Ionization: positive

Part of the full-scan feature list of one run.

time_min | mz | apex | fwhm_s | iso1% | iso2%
7.05 | 546.593 | 2.3e4 | 2 | - | -
7.06 | 524.372 | 2.1e6 | 3 | 21 | 3
7.06 | 281.662 | 1.1e5 | 3 | 26 | -
7.06 | 524.602 | 9.0e4 | 3 | 14 | -
7.06 | 608.324 | 4.5e4 | 3 | 26 | 6
7.06 | 524.785 | 3.2e4 | 2 | 5 | -
7.06 | 104.106 | 1.1e5 | 4 | 4 | -
7.14 | 221.120 | 4.4e4 | 3 | 22 | -
7.14 | 487.237 | 3.4e4 | 3 | 25 | -
7.15 | 425.266 | 3.9e5 | 3 | 20 | 2
7.15 | 403.286 | 1.9e5 | 3 | 20 | -
7.15 | 550.387 | 4.8e4 | 3 | 23 | 4
7.15 | 311.251 | 3.2e4 | 3 | 17 | -
7.15 | 413.221 | 3.3e4 | 3 | 20 | -
7.21 | 341.178 | 1.1e5 | 3 | 16 | -
7.21 | 303.231 | 2.6e5 | 3 | 16 | 2
7.21 | 359.151 | 3.0e4 | 3 | 20 | -
7.22 | 735.420 | 5.9e4 | 2 | 37 | 8
7.23 | 466.328 | 6.5e5 | 3 | 20 | 8
7.23 | 488.312 | 6.8e4 | 3 | 20 | -
7.23 | 466.549 | 3.5e4 | 2 | - | -
7.24 | 337.274 | 4.0e4 | 3 | 18 | -
7.24 | 263.237 | 2.8e4 | 3 | 16 | -
7.25 | 508.378 | 1.0e5 | 3 | 21 | -
7.25 | 104.106 | 3.2e4 | 3 | 4 | -
7.26 | 379.284 | 8.7e4 | 3 | 21 | 3
7.26 | 401.267 | 8.0e4 | 3 | 18 | -
7.26 | 510.391 | 7.8e4 | 3 | 21 | 3
7.26 | 209.120 | 2.6e4 | 3 | 23 | -
7.27 | 485.112 | 2.1e4 | 3 | 37 | 23
7.29 | 279.233 | 5.6e4 | 3 | 16 | -
7.29 | 317.180 | 2.1e4 | 3 | 17 | -
7.29 | 456.404 | 2.6e5 | 3 | 23 | 3
7.31 | 482.420 | 7.2e4 | 3 | 26 | 4
7.33 | 337.274 | 2.4e5 | 3 | 17 | 2
7.33 | 377.265 | 2.3e5 | 3 | 18 | -
7.33 | 263.237 | 2.0e5 | 3 | 16 | -
7.33 | 439.236 | 1.6e5 | 3 | 21 | 3
7.33 | 197.120 | 1.1e5 | 3 | 22 | -
7.33 | 355.286 | 1.1e5 | 3 | 19 | 2
7.33 | 245.227 | 1.0e5 | 2 | 16 | -
7.33 | 374.258 | 1.0e5 | 2 | 44 | -
7.33 | 319.195 | 3.8e4 | 3 | 15 | -
7.33 | 423.259 | 2.7e4 | 3 | 29 | 15
7.33 | 551.396 | 2.3e4 | 2 | 65 | -
7.35 | 427.283 | 2.4e4 | 3 | 25 | -
7.41 | 735.418 | 2.7e4 | 2 | 35 | 10
7.46 | 367.194 | 1.8e5 | 3 | 16 | -
7.46 | 373.210 | 1.2e5 | 3 | 18 | 2
7.47 | 329.247 | 5.9e5 | 3 | 18 | 2
7.47 | 725.554 | 9.0e4 | 7 | - | -
7.47 | 385.167 | 6.9e4 | 3 | 19 | 32
7.47 | 311.236 | 3.8e4 | 3 | 20 | -
7.47 | 351.217 | 2.2e4 | 3 | 33 | 14
7.48 | 305.248 | 3.1e4 | 3 | 18 | -
7.51 | 84.961 | 5.4e5 | 1 | - | -
7.54 | 381.301 | 2.4e4 | 3 | 20 | -
7.55 | 237.222 | 5.3e4 | 3 | - | -
7.55 | 352.178 | 2.1e4 | 3 | 19 | 37
7.56 | 735.398 | 9.0e5 | 4 | 38 | 12
7.56 | 742.501 | 5.8e5 | 2 | 34 | 6
7.56 | 796.544 | 3.1e4 | 2 | 38 | -
7.56 | 735.670 | 3.0e4 | 3 | - | -
7.56 | 721.190 | 2.7e4 | 3 | - | -
7.56 | 719.427 | 4.1e6 | 4 | 65 | 17
7.56 | 714.469 | 9.3e5 | 3 | 38 | 7
7.56 | 473.193 | 7.2e5 | 2 | 19 | 2
7.56 | 719.696 | 3.5e5 | 3 | 26 | 6
7.56 | 307.131 | 1.9e5 | 2 | 12 | 2
7.56 | 719.806 | 1.6e5 | 3 | - | -
7.56 | 719.910 | 1.3e5 | 3 | 32 | -
7.56 | 720.042 | 8.9e4 | 3 | 60 | -
7.56 | 714.737 | 3.9e4 | 2 | 13 | -
7.56 | 455.181 | 3.7e4 | 2 | 20 | -
7.56 | 368.199 | 3.7e4 | 3 | 40 | -
7.56 | 473.416 | 3.3e4 | 2 | - | -
7.58 | 717.409 | 4.0e5 | 2 | 35 | -
7.58 | 741.404 | 1.0e5 | 3 | - | -
7.59 | 305.248 | 1.4e6 | 3 | 17 | 1
7.59 | 703.574 | 2.2e5 | 32 | 31 | 10
7.59 | 287.239 | 1.4e5 | 2 | 16 | -
7.59 | 343.196 | 1.4e5 | 3 | 16 | 2
7.59 | 361.167 | 1.3e5 | 3 | 19 | 33
7.59 | 269.227 | 5.3e4 | 3 | - | -
7.59 | 305.562 | 2.7e4 | 2 | - | -
7.59 | 733.380 | 2.6e4 | 2 | 36 | -
7.59 | 221.154 | 2.2e4 | 3 | 14 | -
7.59 | 327.216 | 2.2e4 | 3 | 29 | 14
7.59 | 349.211 | 1.1e5 | 3 | 15 | 2
7.60 | 270.279 | 3.7e4 | 3 | - | -
7.60 | 484.436 | 8.5e4 | 3 | 25 | 4
7.61 | 510.451 | 5.1e4 | 3 | 27 | -
7.62 | 313.275 | 1.5e5 | 3 | 16 | 2
7.62 | 282.281 | 3.9e4 | 3 | 16 | -
7.66 | 331.266 | 2.9e5 | 2 | 18 | 2
7.66 | 387.182 | 3.2e4 | 3 | 21 | 37
7.66 | 369.210 | 2.7e4 | 2 | 17 | -
7.67 | 375.228 | 4.1e4 | 3 | - | -
7.67 | 368.426 | 5.6e4 | 4 | 22 | 2
7.69 | 263.237 | 4.9e5 | 3 | 15 | -
7.69 | 245.227 | 1.2e5 | 3 | 16 | -
7.69 | 756.551 | 1.1e5 | 4 | 32 | -
7.69 | 760.584 | 9.3e4 | 44 | 33 | 4
7.69 | 758.567 | 4.9e4 | 44 | - | -
7.69 | 319.196 | 4.2e4 | 3 | 15 | -
7.69 | 281.247 | 3.2e4 | 3 | - | -
7.69 | 376.320 | 3.2e4 | 4 | 19 | -
7.69 | 730.539 | 3.1e4 | 29 | 27 | -
7.69 | 725.560 | 6.8e5 | 3 | 30 | 9
7.69 | 782.565 | 5.7e5 | 3 | 37 | 12
7.69 | 804.549 | 4.6e5 | 3 | 37 | -
7.69 | 780.551 | 2.6e5 | 3 | 32 | -
7.69 | 778.534 | 2.2e5 | 3 | 38 | -
7.69 | 808.582 | 1.9e5 | 3 | 36 | -
7.69 | 832.584 | 1.9e5 | 3 | 37 | 14
7.69 | 806.564 | 1.9e5 | 3 | - | -
7.69 | 337.169 | 1.8e5 | 4 | 16 | 33
7.69 | 828.550 | 1.7e5 | 3 | 40 | 16
7.69 | 810.596 | 1.7e5 | 3 | 34 | 7
7.69 | 752.521 | 1.4e5 | 3 | 33 | -
7.69 | 854.567 | 1.0e5 | 3 | 43 | 11
7.69 | 802.536 | 9.7e4 | 3 | 36 | -
7.69 | 754.533 | 6.5e4 | 3 | 29 | -
7.69 | 325.212 | 4.6e4 | 3 | 15 | -
7.69 | 768.561 | 2.9e4 | 3 | 29 | -
7.69 | 725.830 | 2.6e4 | 2 | - | -
7.69 | 700.488 | 2.6e4 | 3 | 40 | 8
7.70 | 872.537 | 2.1e4 | 3 | 37 | 22
7.72 | 339.291 | 7.3e4 | 3 | 18 | -
7.72 | 357.299 | 4.2e4 | 3 | 17 | -
7.72 | 265.253 | 2.8e4 | 2 | - | -
7.74 | 313.276 | 3.9e5 | 3 | 14 | 2
7.74 | 415.236 | 2.8e4 | 3 | 19 | -
7.74 | 353.266 | 2.8e4 | 3 | - | -
7.76 | 196.171 | 1.6e5 | 90 | - | -
7.80 | 282.222 | 1.4e5 | 3 | 17 | -
7.82 | 198.185 | 5.0e4 | 281 | - | -
7.83 | 339.291 | 1.6e5 | 3 | 18 | 3
7.83 | 357.301 | 1.1e5 | 3 | 19 | -
7.83 | 379.283 | 9.3e4 | 3 | 16 | 2
7.83 | 265.253 | 6.8e4 | 3 | 16 | -
7.83 | 441.254 | 2.5e4 | 3 | 21 | -
7.83 | 247.241 | 2.1e4 | 3 | 17 | -
7.85 | 307.264 | 1.0e5 | 3 | 16 | 2
7.85 | 363.182 | 5.3e4 | 3 | 19 | 33
7.85 | 351.227 | 2.9e4 | 3 | 17 | -
7.87 | 457.349 | 2.7e4 | 3 | 24 | -
7.87 | 90.508 | 3.0e4 | 23 | - | -
7.88 | 539.350 | 4.5e4 | 3 | 25 | 6
7.88 | 413.325 | 4.0e4 | 3 | 20 | -
7.89 | 369.299 | 5.0e4 | 3 | 17 | -
7.89 | 141.984 | 3.6e4 | 24 | 14 | -
7.93 | 139.988 | 9.8e4 | 25 | - | -
7.93 | 565.364 | 2.4e4 | 3 | 26 | 9
7.94 | 483.365 | 2.2e4 | 3 | 27 | 5
7.95 | 439.339 | 4.3e4 | 3 | 21 | -
7.96 | 395.313 | 7.0e4 | 3 | 17 | 2
7.98 | 494.361 | 2.3e4 | 4 | 27 | -
8.01 | 125.987 | 2.2e4 | 1 | - | -
8.01 | 675.542 | 7.2e4 | 9 | 31 | 6
8.03 | 406.328 | 1.2e5 | 6 | 19 | 2
8.03 | 338.342 | 5.8e4 | 4 | 19 | 3
8.05 | 488.357 | 2.9e4 | 83 | 25 | -
8.09 | 395.220 | 3.2e4 | 3 | 18 | 34
8.09 | 748.526 | 2.8e4 | 23 | - | -
8.14 | 701.557 | 3.1e4 | 10 | 39 | -
8.15 | 828.550 | 1.0e6 | 3 | 40 | 21
8.15 | 782.565 | 6.3e5 | 4 | 34 | -
8.15 | 725.554 | 5.9e5 | 3 | 32 | 9
8.15 | 804.549 | 5.3e5 | 3 | 38 | -
8.15 | 806.568 | 3.1e5 | 12 | 35 | -
8.15 | 808.582 | 3.0e5 | 3 | 34 | -
8.15 | 780.551 | 2.9e5 | 3 | 32 | -
8.15 | 778.534 | 2.7e5 | 3 | 42 | -
8.15 | 832.582 | 2.1e5 | 3 | 35 | 15
8.15 | 723.539 | 2.0e5 | 3 | 38 | -
8.15 | 810.596 | 2.0e5 | 4 | 32 | -
8.15 | 697.527 | 1.3e5 | 12 | 33 | 5
8.15 | 854.567 | 8.9e4 | 6 | 41 | 21
8.15 | 752.521 | 8.1e4 | 3 | 32 | -
8.15 | 754.533 | 7.4e4 | 3 | 32 | -
8.15 | 768.557 | 4.8e4 | 3 | 29 | -
8.15 | 493.312 | 4.7e4 | 70 | 23 | 4
8.15 | 537.341 | 4.0e4 | 15 | 26 | -
8.15 | 802.536 | 3.5e4 | 3 | 25 | -
8.15 | 581.367 | 3.3e4 | 11 | 27 | 5
8.15 | 770.505 | 3.3e4 | 8 | 56 | 15
8.15 | 828.845 | 3.2e4 | 3 | 5 | -
8.15 | 405.261 | 3.1e4 | 83 | - | -
8.15 | 896.537 | 3.1e4 | 6 | 42 | 21
8.15 | 766.558 | 2.8e4 | 3 | 32 | -
8.15 | 794.575 | 2.4e4 | 3 | - | -
8.15 | 625.392 | 2.3e4 | 11 | 30 | 6
8.15 | 725.830 | 2.2e4 | 2 | - | -
8.15 | 790.563 | 2.1e4 | 11 | 39 | 42
8.15 | 812.560 | 5.2e4 | 3 | 38 | 29
8.15 | 465.356 | 2.5e4 | 8 | 23 | -
8.16 | 421.329 | 3.7e4 | 8 | 20 | -
8.16 | 667.481 | 2.1e4 | 3 | 58 | -
8.18 | 645.468 | 3.1e4 | 3 | 64 | -
